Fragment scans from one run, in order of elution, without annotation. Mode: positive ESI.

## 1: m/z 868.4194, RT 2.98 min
moz = [868.418,866.428,720.365,568.307,567.301,548.112,499.248,498.240,372.185,371.248,371.185,335.107,314.166,292.141,274.135,254.101,214.112,203.096,197.122,180.778,126.055,47.074];
int = [11,5,7,5,10,5,5,7,23,5,100,5,8,5,6,7,6,6,8,5,8,5];

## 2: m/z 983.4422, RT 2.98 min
moz = [983.444,683.331,682.330,625.301,577.274,555.259,498.240,488.215,487.208,486.208,480.241,470.246,456.190,430.189,429.189,389.154,338.141,296.155,234.114,197.123,195.109,169.128];
int = [18,10,11,7,7,5,8,5,30,100,5,6,6,11,46,6,5,5,7,6,6,8];

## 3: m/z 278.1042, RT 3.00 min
moz = [185.070,184.067,183.059,168.068,167.064,166.056,156.072,154.058];
int = [16,100,19,2,20,1,3,1];

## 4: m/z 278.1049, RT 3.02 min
moz = [186.072,185.070,184.068,183.059,168.068,167.065,166.057,156.073,154.057];
int = [1,14,100,22,3,20,2,3,1];

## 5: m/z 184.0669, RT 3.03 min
moz = [184.065,182.050,168.069,167.064,166.060,156.073,155.066,154.987,154.081,154.056,145.072,140.054,137.967,131.969,131.038,118.937,115.900,113.956,106.067,103.051,100.995,97.966];
int = [100,15,9,36,5,18,14,6,7,26,4,5,5,6,4,5,4,4,5,6,6,13];

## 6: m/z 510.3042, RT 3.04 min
moz = [492.233,482.175,312.178,298.199,288.159,230.104,216.093,215.128,214.114,213.113,202.078,200.137,199.135,197.118,189.080,172.146,171.140,169.123,143.110,130.082,120.074,116.065];
int = [2,2,2,3,2,2,2,3,11,100,2,4,22,3,2,3,19,5,2,2,4,7];

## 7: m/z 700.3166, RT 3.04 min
moz = [505.256,504.257,454.230,407.209,373.165,372.156,354.149,329.166,311.163,310.162,286.170,278.107,260.085,259.080,241.071,231.101,230.103,213.112,204.075,196.108,169.127,126.048];
int = [14,64,11,14,12,43,12,17,11,18,10,19,13,69,17,10,100,15,13,11,16,12];

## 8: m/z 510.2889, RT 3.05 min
moz = [450.196,437.135,393.151,312.168,274.116,230.092,217.106,215.121,214.109,213.106,200.130,199.128,197.113,189.081,172.138,171.136,169.119,136.064,129.091,126.044,120.073,116.061];
int = [2,2,2,4,2,3,2,5,15,100,4,26,6,2,4,24,4,3,3,3,8,8];

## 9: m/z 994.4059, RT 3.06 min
moz = [994.404,919.381,722.295,666.320,665.312,664.314,627.290,625.257,624.252,620.021,596.262,567.272,486.183,409.176,372.167,371.163,353.156,331.102,314.143,295.161,294.156,266.167];
int = [20,4,4,5,16,34,6,7,11,4,4,4,9,5,21,100,9,4,5,11,30,4];

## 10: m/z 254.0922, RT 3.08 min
moz = [254.092,239.075,238.069,237.067,227.083,220.042,212.073,210.059,196.051,195.049,193.033,186.073,185.066,183.050,169.045,168.040,145.015,143.047,141.032,117.022,116.039,104.040];
int = [100,1,9,52,3,2,7,3,2,9,1,1,1,1,1,5,1,4,2,1,1,6];

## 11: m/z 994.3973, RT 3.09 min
moz = [994.402,838.497,681.264,666.306,665.311,664.309,626.239,625.254,624.240,607.293,486.173,485.155,428.174,373.165,372.161,371.161,314.143,294.195,294.155,266.161,212.123,204.069];
int = [23,5,6,5,9,28,5,11,14,8,9,8,7,6,15,100,12,5,12,9,6,5];

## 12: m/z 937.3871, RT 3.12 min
moz = [937.390,626.256,625.254,624.246,609.299,608.301,607.297,596.255,525.199,507.139,428.144,316.151,315.149,314.145,295.161,294.157,266.164,217.099,213.124,212.120,204.072,126.046];
int = [11,4,8,30,4,16,35,3,3,3,5,3,21,100,5,32,4,8,3,6,3,3];

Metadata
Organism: Homo sapiens
Instrument: maXis
Preparation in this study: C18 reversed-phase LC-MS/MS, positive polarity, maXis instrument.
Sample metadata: method: C18 LC-MS/MS, positive mode, maXis; material: stool; clinical group: inflammatory bowel disease
Title: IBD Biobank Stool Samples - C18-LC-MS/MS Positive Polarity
